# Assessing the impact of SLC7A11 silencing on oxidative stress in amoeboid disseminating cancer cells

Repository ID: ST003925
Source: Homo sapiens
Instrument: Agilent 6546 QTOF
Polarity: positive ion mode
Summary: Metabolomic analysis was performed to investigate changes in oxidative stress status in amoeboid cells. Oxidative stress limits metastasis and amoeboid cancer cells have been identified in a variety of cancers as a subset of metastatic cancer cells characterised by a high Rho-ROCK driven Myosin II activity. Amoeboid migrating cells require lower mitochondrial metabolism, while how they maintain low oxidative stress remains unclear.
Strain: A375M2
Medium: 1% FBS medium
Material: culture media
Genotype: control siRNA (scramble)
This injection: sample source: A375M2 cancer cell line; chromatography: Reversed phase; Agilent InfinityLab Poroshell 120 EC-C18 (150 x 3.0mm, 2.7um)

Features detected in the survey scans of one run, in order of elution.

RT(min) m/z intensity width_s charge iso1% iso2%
12.93 1225.754 1.1e4 9 - - -
12.93 1455.188 1.0e4 8 - - -
12.93 1225.181 1.0e4 7 - - -
12.93 856.022 1.0e4 4 - - -
12.93 1247.332 8.6e3 7 - - -
12.93 1250.450 8.4e3 10 - - -
12.93 955.242 8.0e3 4 - - -
12.93 953.135 7.8e3 5 3 101 -
12.93 1227.450 7.8e3 10 1 108 -
12.93 1461.529 7.2e3 4 - - -
12.93 953.245 7.1e3 7 - - -
12.93 1069.824 7.0e3 4 3 273 -
12.93 1432.042 6.4e3 5 - - -
12.93 1096.523 6.1e3 5 - - -
12.93 1091.766 6.0e3 6 - - -
12.94 422.130 3.2e4 11 1 24 -
12.94 1221.889 3.2e4 6 1 69 -
12.94 1222.745 3.1e4 7 - - -
12.94 291.115 2.6e4 6 - - -
12.94 1070.032 2.5e4 7 - - -
12.94 1069.280 2.3e4 8 2 195 -
12.94 1425.366 1.9e4 7 3 156 -
12.94 950.806 1.9e4 8 - - -
12.94 1221.744 1.9e4 7 - - -
12.94 950.693 1.8e4 7 3 117 -
12.94 1225.462 1.6e4 8 - - -
12.94 951.140 1.6e4 6 - - -
12.94 1072.278 1.4e4 7 - - -
12.94 1072.400 1.4e4 7 - - -
12.94 1225.740 1.4e4 6 - - -
12.94 1247.750 1.3e4 6 - - -
12.94 1225.169 1.3e4 7 - - -
12.94 950.587 1.3e4 4 3 178 -
12.94 1227.736 1.3e4 8 1 38 -
12.94 1454.865 1.2e4 7 2 90 -
12.94 1225.893 1.2e4 6 - - -
12.94 1429.690 1.2e4 7 - - -
12.94 1074.529 1.1e4 7 2 65 -
12.94 1247.031 1.1e4 7 - - -
12.94 1072.149 1.0e4 6 2 94 -
12.94 1227.605 1.0e4 7 1 67 -
12.94 1425.394 1.0e4 6 2 186 -
12.94 1426.070 1.0e4 8 - - -
12.94 1225.028 1.0e4 6 1 78 -
12.94 1227.879 9.9e3 6 - - -
12.94 1074.386 9.9e3 6 - - -
12.94 1222.803 9.7e3 5 - - -
12.94 209.113 9.5e3 4 - - -
12.94 1228.023 9.3e3 8 - - -
12.94 1253.027 9.0e3 6 - - -
12.94 1253.159 8.9e3 6 - - -
12.94 1455.521 8.9e3 9 - - -
12.94 1228.169 8.8e3 10 - - -
12.94 416.161 8.7e3 4 - - -
12.94 1222.509 8.3e3 9 - - -
12.94 1425.203 8.2e3 5 3 302 -
12.94 1252.729 7.8e3 9 - - -
12.94 953.352 7.8e3 5 - - -
12.94 1247.891 7.7e3 7 - - -
12.94 1253.310 7.7e3 6 - - -
12.94 1091.522 7.7e3 4 - - -
12.94 1074.141 7.6e3 7 2 97 -
12.94 1096.273 7.2e3 7 - - -
12.94 1074.773 7.0e3 5 - - -
12.94 1459.184 6.9e3 5 - - -
12.94 1458.852 6.6e3 5 - - -
12.94 1454.691 6.6e3 6 3 163 -
12.94 230.043 6.5e3 7 - - -
12.94 1069.844 6.4e3 5 - - -
12.96 247.070 2.4e4 9 - - -
12.96 1247.458 1.6e4 7 - - -
12.96 1247.735 1.1e4 7 - - -
12.96 1429.357 1.1e4 7 2 98 -
12.96 1247.165 1.0e4 6 1 61 -
12.96 1074.400 9.6e3 5 - - -
12.96 1252.872 9.4e3 10 - - -
12.96 1070.281 9.2e3 7 - - -
12.96 1197.735 8.9e3 4 - - -
12.96 1225.329 8.8e3 7 - - -
12.96 1228.316 8.6e3 7 - - -
12.96 1247.626 8.1e3 5 - - -
12.96 1048.140 7.8e3 6 - - -
12.96 1228.335 7.8e3 8 - - -
12.96 336.102 7.6e3 12 - - -
12.96 1429.031 7.5e3 5 3 167 -
12.96 1072.024 7.2e3 6 2 200 -
12.96 1091.655 7.2e3 7 - - -
12.96 1252.889 6.9e3 8 - - -
12.96 269.133 6.9e3 4 - - -
12.96 1454.706 6.7e3 5 2 143 -
12.96 1096.647 6.6e3 6 - - -
12.96 1250.595 6.5e3 8 - - -
12.96 1048.013 6.5e3 5 - - -
12.96 1432.520 6.4e3 6 - - -
12.96 1278.164 6.4e3 10 - - -
12.96 1458.529 6.3e3 6 2 134 -
12.96 1072.428 6.0e3 5 3 98 -
12.98 1426.241 9.7e3 7 - - -
12.98 1250.467 6.3e3 8 - - -
12.98 1461.189 5.8e3 7 - - -
12.98 1048.266 5.7e3 6 - - -
12.99 1197.599 8.8e3 4 - - -
13.01 1446.872 8.4e3 8 - - -
13.01 1240.466 7.2e3 18 - - -
13.01 1085.525 6.1e3 7 - - -
13.03 1239.894 1.1e4 14 - - -
13.03 1240.196 9.6e3 13 - - -
13.03 1239.756 8.3e3 11 - - -
13.03 1085.414 8.0e3 7 - - -
13.03 1085.157 7.7e3 7 - - -
13.03 1446.701 6.5e3 11 - - -
13.04 1240.040 1.2e4 10 - - -
13.04 425.130 1.2e4 8 - - -
13.04 1240.316 8.2e3 17 - - -
13.04 1085.035 7.6e3 12 2 86 -
13.06 277.136 1.6e4 5 - - -
13.06 1240.181 1.3e4 15 - - -
13.06 1240.332 8.4e3 7 - - -
13.06 1240.608 8.0e3 8 - - -
13.06 1085.287 7.6e3 13 - - -
13.06 1085.170 7.2e3 9 - - -
13.06 1446.532 6.2e3 8 - - -
13.08 1446.361 6.3e3 6 - - -
13.09 1240.019 7.2e3 7 - - -
13.09 356.151 7.1e3 7 - - -
13.09 334.170 6.4e3 5 - - -
13.13 1222.192 6.4e3 8 - - -
13.14 371.234 3.4e4 5 - - -
13.18 687.204 3.2e4 6 1 43 -
13.18 709.184 1.1e4 4 - - -
13.19 657.224 6.3e3 51 - - -
13.23 921.990 5.6e3 21 - - -
13.23 313.193 5.6e3 4 - - -
13.26 389.244 8.3e3 16 - - -
13.34 357.081 7.1e3 5 - - -
13.38 688.206 5.6e3 4 - - -
13.41 338.151 1.1e4 5 - - -
13.45 367.126 3.5e4 6 1 23 -
13.45 389.107 1.7e4 6 - - -
13.45 116.939 8.4e3 34 - - -
13.46 118.918 2.5e4 34 - - -
13.46 290.112 1.6e4 6 - - -
13.46 272.103 9.6e3 5 - - -
13.48 269.131 1.2e4 7 - - -
13.48 428.821 5.8e3 25 - - -
13.50 287.301 8.9e3 5 - - -
13.51 190.083 1.6e4 4 - - -
13.51 306.176 9.0e3 5 - - -
13.55 466.193 6.0e3 8 - - -
13.56 214.014 9.1e3 8 - - -
13.58 239.075 3.3e4 6 - - -
13.58 142.030 3.0e4 7 - - -
13.58 724.968 1.6e4 8 1 35 -
13.58 494.132 1.6e4 6 1 24 -
13.58 516.102 1.4e4 5 1 48 -
13.58 153.997 1.2e4 8 - - -
13.58 1375.323 1.2e4 4 1 78 57
13.58 291.111 1.1e4 7 - - -
13.58 729.127 1.1e4 6 1 43 -
13.58 555.021 1.0e4 8 - - -
13.58 669.192 9.3e3 4 - - -
13.58 103.052 8.7e3 6 - - -
13.58 187.026 8.7e3 6 - - -
13.58 130.063 8.5e3 6 - - -
13.58 395.037 7.9e3 5 - - -
13.58 1425.306 6.2e3 4 1 90 -
13.58 513.632 6.2e3 4 - - -
13.60 1041.233 3.8e4 6 1 63 29
13.60 253.127 3.3e4 6 1 21 -
13.60 362.087 2.5e4 5 2 34 -
13.60 1069.231 2.5e4 6 1 71 47
13.60 346.085 2.5e4 6 2 57 -
13.60 707.142 2.5e4 6 1 46 -
13.60 345.052 2.2e4 6 1 34 -
13.60 181.070 2.0e4 6 - - -
13.60 532.079 2.0e4 6 1 34 -
13.60 266.543 2.0e4 6 2 47 -
13.60 274.557 1.9e4 6 - - -
13.60 433.590 1.8e4 4 2 52 -
13.60 198.949 1.7e4 9 - - -
13.60 1025.255 1.7e4 5 1 78 57
13.60 251.111 1.6e4 6 1 27 -
13.60 433.614 1.5e4 4 1 38 -
13.60 533.035 1.4e4 8 1 39 -
13.60 354.098 1.4e4 5 - - -
13.60 753.143 1.4e4 6 - - -
13.60 1403.323 1.3e4 5 1 82 -
13.60 1063.214 1.3e4 5 1 58 -
13.60 217.060 1.2e4 7 - - -
13.60 359.118 1.2e4 5 - - -
13.60 213.135 1.2e4 6 - - -
13.60 1091.212 1.2e4 5 1 59 -
13.60 889.116 1.1e4 6 1 46 -
13.60 905.080 1.1e4 7 - - -
13.60 510.161 1.1e4 5 - - -
13.60 159.089 1.1e4 6 - - -
13.60 204.003 1.0e4 6 - - -
13.60 867.121 9.7e3 5 1 65 46
13.60 1239.179 8.8e3 5 - - -
13.60 238.023 8.7e3 5 - - -
13.60 301.063 8.6e3 5 - - -
13.60 138.020 8.6e3 7 - - -
13.60 628.074 7.4e3 4 - - -
13.60 1058.240 7.2e3 5 2 110 -
13.60 679.145 6.8e3 4 - - -
13.60 116.050 6.3e3 7 - - -
13.60 737.171 5.8e3 5 - - -
13.61 186.020 1.9e4 8 - - -
13.61 367.125 1.6e4 6 - - -
13.61 403.074 9.2e3 8 - - -
13.61 143.061 8.0e3 4 - - -
13.61 347.083 7.4e3 5 - - -
13.61 1245.192 7.0e3 6 1 62 -
13.61 570.988 6.5e3 8 - - -
13.61 163.004 6.2e3 7 - - -
13.61 159.009 6.2e3 7 - - -
13.61 746.947 5.8e3 8 - - -
13.61 1081.035 5.6e3 5 - - -
13.63 389.107 3.9e4 5 - - -
13.63 419.051 2.0e4 10 1 31 -
13.63 170.042 7.7e3 6 - - -
13.63 385.139 5.6e3 9 - - -
13.66 320.155 3.3e4 6 1 17 -
13.66 446.211 1.1e4 4 - - -
13.70 550.153 6.6e3 4 - - -
13.71 398.126 2.6e4 5 - - -
13.71 390.876 1.2e4 124 - - -
13.75 333.246 2.2e4 6 - - -
13.80 434.837 6.7e3 31 - - -
13.86 198.182 1.3e4 5 - - -
13.86 226.177 1.1e4 5 - - -
13.91 488.290 1.2e4 4 - - -
13.95 471.212 3.9e4 11 1 26 -
13.96 471.176 3.4e4 6 1 26 -
14.08 709.186 3.5e4 6 1 36 17
14.08 353.111 1.4e4 6 1 31 -
14.08 309.122 9.2e3 8 - - -
14.16 522.277 6.0e3 8 - - -
14.16 464.275 5.5e3 7 - - -
14.18 544.260 6.4e3 10 - - -
14.21 447.286 1.4e4 14 1 34 -
14.25 289.136 8.3e3 8 - - -
14.31 430.311 6.9e3 4 - - -
14.33 424.106 3.1e4 6 1 24 -
14.33 402.124 6.6e3 5 - - -
14.35 536.275 1.8e4 5 - - -
14.35 514.294 1.3e4 5 - - -
14.38 589.445 1.1e4 5 1 39 -
14.40 242.281 2.7e4 6 1 21 -
14.40 180.927 6.8e3 136 - - -
14.40 360.269 6.6e3 4 - - -
14.43 158.958 2.4e4 151 - - -
14.46 116.940 1.1e4 143 - - -
14.48 510.312 5.4e3 4 - - -
14.50 608.227 1.9e4 6 1 37 -
14.50 626.236 1.1e4 6 1 45 -
14.50 664.191 7.5e3 4 - - -
14.50 554.388 6.3e3 6 - - -
14.51 345.083 2.2e4 6 1 24 -
14.51 336.174 6.8e3 5 - - -
14.56 281.095 6.2e3 6 - - -
14.58 337.194 8.1e3 7 - - -
14.60 176.969 1.4e4 194 - - -
14.61 523.173 1.4e4 6 1 32 -
14.70 118.919 3.0e4 154 - - -
14.70 102.924 1.2e4 145 - - -
14.71 212.115 9.1e3 5 - - -
14.75 345.082 9.8e3 6 - - -
14.76 147.078 1.8e4 5 - - -
14.76 119.084 7.0e3 4 - - -
14.76 382.192 5.6e3 6 - - -
14.78 336.248 2.3e4 5 - - -
14.78 198.938 8.5e3 165 - - -
14.78 191.104 8.0e3 5 - - -
14.85 557.214 7.9e3 4 - - -
14.86 271.271 6.6e3 8 - - -
14.88 279.153 8.1e3 5 - - -
14.90 274.270 3.2e4 5 1 20 -
14.91 213.143 3.8e4 6 1 16 -
14.91 453.205 1.0e4 6 - - -
14.93 313.354 1.5e4 14 1 31 -
14.93 240.229 1.2e4 5 - - -
14.93 301.281 1.2e4 5 - - -
14.93 285.286 8.6e3 5 - - -
14.95 338.337 3.5e4 9 1 25 -
14.95 377.345 1.2e4 8 1 24 -
14.95 320.327 7.3e3 6 - - -
14.96 353.225 5.9e3 6 - - -
14.98 318.296 2.2e4 5 - - -
14.98 340.278 9.5e3 5 - - -
14.98 230.245 6.9e3 5 - - -
15.00 539.147 1.2e4 6 - - -
15.00 428.823 7.4e3 129 - - -
15.00 240.133 6.3e3 5 - - -
15.00 218.150 6.0e3 4 - - -
15.06 362.322 7.9e3 6 - - -
15.08 335.101 1.4e4 12 - - -
15.08 323.142 6.0e3 12 - - -
15.11 548.334 6.8e3 12 - - -
15.15 249.218 3.1e4 15 1 19 -
15.15 505.328 2.4e4 15 1 33 -
15.15 399.194 1.9e4 19 1 26 -
15.15 343.291 1.8e4 6 1 24 -
15.15 240.229 1.6e4 6 1 15 -
15.15 365.273 1.3e4 6 - - -
15.16 214.925 7.8e3 6 - - -
15.18 236.897 2.0e4 189 - - -
15.18 353.225 1.0e4 8 1 30 -
15.23 523.174 1.5e4 6 1 31 -
15.23 583.248 1.3e4 5 1 46 -
15.25 412.857 9.3e3 156 - - -
15.26 298.867 9.0e3 148 - - -
15.26 450.805 5.4e3 113 - - -
15.28 451.223 5.4e3 5 - - -
15.35 250.175 1.8e4 10 - - -
15.35 353.385 7.1e3 10 - - -
15.35 434.839 6.5e3 147 - - -
15.38 397.178 1.6e4 12 1 35 -
15.38 466.236 8.5e3 6 - - -
15.38 773.265 7.8e3 6 1 46 -
15.40 288.286 7.3e3 4 - - -
15.41 648.220 2.4e4 6 - - -
15.41 441.204 1.2e4 6 1 24 -
15.41 200.235 7.2e3 7 - - -
15.41 485.230 6.1e3 8 - - -
15.45 261.221 3.3e4 5 1 18 -
15.45 332.327 6.6e3 9 - - -
15.48 471.214 9.2e3 21 1 29 -
15.48 700.122 6.5e3 8 - - -
15.50 638.151 2.3e4 8 1 40 10
15.50 301.072 1.1e4 6 1 25 -
15.50 458.342 8.1e3 5 - - -
15.50 1231.329 7.9e3 7 1 81 40
15.50 1253.313 6.7e3 7 1 89 56
15.50 814.112 5.7e3 10 1 42 -
15.50 682.158 5.6e3 7 - - -
15.51 614.174 2.0e4 8 1 33 -
15.51 327.562 5.6e3 10 - - -
15.53 320.201 1.1e4 7 1 35 -
15.55 435.149 2.0e4 10 1 24 -
15.55 426.158 5.8e3 6 - - -
15.56 554.365 5.9e3 8 - - -
15.58 412.860 6.5e3 19 - - -
15.60 218.886 6.2e3 141 - - -
15.65 475.388 6.0e3 5 - - -
15.66 664.194 2.7e4 5 1 46 16
15.71 453.071 3.3e4 6 1 27 -
15.71 414.295 2.0e4 6 1 35 -
15.71 432.306 1.8e4 6 1 35 -
15.71 367.132 9.5e3 7 - - -
15.71 494.279 8.5e3 6 1 44 -
15.71 450.316 7.5e3 5 - - -
15.71 273.087 6.7e3 7 - - -
15.71 488.264 6.4e3 5 1 31 -
15.71 274.094 5.9e3 5 - - -
15.76 230.245 3.5e4 6 1 17 -
15.78 381.184 1.5e4 8 1 27 -
15.83 228.266 1.1e4 7 - - -
15.83 387.318 1.1e4 6 - - -
15.83 295.089 5.5e3 6 - - -
15.85 228.241 7.0e3 5 - - -
15.86 134.099 6.3e3 8 - - -
15.91 391.204 7.4e3 7 - - -
15.93 611.239 1.1e4 7 1 49 -
15.95 409.175 9.0e3 7 - - -
15.95 249.155 5.6e3 102 - - -
15.95 277.138 5.5e3 7 - - -
15.98 467.154 1.9e4 6 1 31 -
16.00 387.137 6.5e3 5 - - -
16.01 272.256 3.4e4 7 1 19 -
16.03 563.370 1.2e4 15 1 38 -
16.03 294.237 1.1e4 7 - - -
16.03 102.090 8.6e3 8 - - -
16.03 389.180 5.9e3 5 - - -
16.05 342.370 6.7e3 5 - - -
16.06 402.317 7.4e3 5 1 37 -
16.06 363.295 7.2e3 5 - - -
16.08 472.298 9.2e3 6 1 43 -
16.08 296.181 6.4e3 7 - - -
16.10 273.107 3.5e4 6 1 20 -
16.11 247.128 4.0e4 7 1 15 -
16.11 648.221 4.0e4 8 1 37 16
16.11 664.194 5.9e3 16 1 39 -
16.15 326.375 2.0e4 10 1 36 -
16.15 555.364 7.3e3 27 - - -
16.16 341.385 1.3e4 27 - - -
16.18 277.250 2.5e4 22 - - -
16.20 202.922 8.1e3 56 - - -
16.21 555.376 7.3e3 20 - - -
16.25 538.247 1.1e4 6 1 32 -
16.26 265.102 1.9e4 6 1 25 -
16.28 555.384 7.6e3 15 - - -
16.28 278.253 5.9e3 25 - - -
16.30 271.185 1.5e4 9 1 16 -
16.30 455.221 1.2e4 11 1 32 -
16.30 258.879 7.1e3 154 - - -
16.31 486.162 8.1e3 6 - - -
16.33 773.268 2.8e4 6 1 43 15
16.36 353.226 1.2e4 9 1 28 -
16.36 409.175 6.5e3 6 - - -
